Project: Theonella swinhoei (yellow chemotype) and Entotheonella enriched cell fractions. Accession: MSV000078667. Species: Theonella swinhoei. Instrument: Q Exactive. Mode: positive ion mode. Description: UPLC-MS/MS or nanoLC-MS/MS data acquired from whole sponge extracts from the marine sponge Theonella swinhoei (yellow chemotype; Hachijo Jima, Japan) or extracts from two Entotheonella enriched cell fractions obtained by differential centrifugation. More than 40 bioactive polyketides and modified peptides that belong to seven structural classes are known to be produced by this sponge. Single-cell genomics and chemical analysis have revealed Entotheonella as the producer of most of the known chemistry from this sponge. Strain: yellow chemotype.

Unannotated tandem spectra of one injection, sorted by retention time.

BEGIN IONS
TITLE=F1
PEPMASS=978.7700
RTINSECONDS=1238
283.2610 100
309.2756 48
92.0442 27
284.2648 9
929.8369 7
214.8185 7
584.8560 7
95.0855 7
419.9047 6
81.9681 6
END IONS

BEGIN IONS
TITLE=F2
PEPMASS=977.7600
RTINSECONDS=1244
283.2607 100
309.2765 34
92.0366 12
307.2603 10
284.2629 9
95.0853 5
369.9101 5
198.1164 4
83.0857 4
END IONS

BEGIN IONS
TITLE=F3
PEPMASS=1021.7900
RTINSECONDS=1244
283.2602 100
309.2753 57
284.2639 21
95.0853 8
307.2608 8
310.2803 6
992.0873 5
281.2450 5
219.9315 4
263.8887 4
243.0461 4
END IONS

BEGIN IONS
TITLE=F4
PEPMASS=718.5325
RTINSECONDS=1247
283.2603 100
309.2756 73
310.2800 19
284.2637 7
109.1002 7
545.2109 6
117.0917 5
111.0714 4
END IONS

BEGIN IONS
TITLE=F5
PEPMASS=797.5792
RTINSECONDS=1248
309.2751 100
310.2785 13
649.5712 11
653.6833 9
216.2039 6
162.1164 5
END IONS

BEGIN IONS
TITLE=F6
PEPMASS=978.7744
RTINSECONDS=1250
283.2604 100
309.2748 31
92.0450 13
284.2643 9
95.0856 8
89.0207 7
239.1612 7
935.8093 6
134.0422 6
252.2213 6
302.2219 5
130.0981 5
244.0511 5
151.1322 5
77.9198 4
END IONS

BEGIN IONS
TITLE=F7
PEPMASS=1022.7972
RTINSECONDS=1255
283.2601 100
309.2756 71
92.0372 33
284.2638 28
81.0695 7
310.2828 7
748.5497 6
95.8931 6
113.1347 5
129.0626 5
END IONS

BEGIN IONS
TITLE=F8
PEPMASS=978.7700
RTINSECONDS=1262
283.2601 100
309.2777 42
284.2637 26
92.0447 24
310.2809 7
151.9674 7
323.3825 7
782.2767 6
307.2617 6
81.9961 5
79.0221 5
END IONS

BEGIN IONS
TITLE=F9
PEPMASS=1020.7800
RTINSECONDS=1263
283.2606 100
309.2758 50
307.2599 27
284.2645 12
281.2457 6
283.2313 4
END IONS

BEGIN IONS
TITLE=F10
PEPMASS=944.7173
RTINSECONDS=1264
495.2635 100
439.1998 57
496.2637 36
383.1365 22
440.2029 13
755.7271 9
301.0492 8
551.3187 7
817.9188 7
488.0123 7
312.8326 7
352.9488 7
92.0444 6
END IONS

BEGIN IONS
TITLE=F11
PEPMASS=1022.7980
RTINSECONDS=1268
283.2604 100
309.2762 49
284.2642 30
310.2796 8
95.0852 8
383.2155 5
761.2563 5
294.1984 4
167.2034 4
END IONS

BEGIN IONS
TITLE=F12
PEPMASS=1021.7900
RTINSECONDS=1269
283.2606 100
309.2759 50
284.2640 15
92.0366 8
95.0853 7
506.7831 5
307.2605 5
END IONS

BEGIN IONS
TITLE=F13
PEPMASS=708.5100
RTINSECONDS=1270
495.2620 100
551.3240 79
309.2755 70
496.2633 35
552.3263 33
607.3901 25
608.3869 23
310.2784 22
573.3067 7
553.3372 6
345.4115 6
260.1913 5
END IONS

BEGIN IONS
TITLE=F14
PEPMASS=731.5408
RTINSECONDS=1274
309.2757 100
310.2787 24
184.0717 23
109.1001 9
133.0843 9
591.5258 7
END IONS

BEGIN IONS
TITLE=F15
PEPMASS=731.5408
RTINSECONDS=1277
309.2757 100
184.0716 23
310.2796 21
591.5270 10
109.1007 10
END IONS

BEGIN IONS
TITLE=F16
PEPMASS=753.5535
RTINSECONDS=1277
309.2758 100
310.2791 28
164.0066 22
120.9650 21
133.0845 7
323.8097 6
311.2849 6
121.1001 6
611.5010 6
END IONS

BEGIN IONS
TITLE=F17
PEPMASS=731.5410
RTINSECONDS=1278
309.2758 100
184.0716 44
310.2801 23
109.1006 11
591.5281 10
133.0845 7
592.5354 6
END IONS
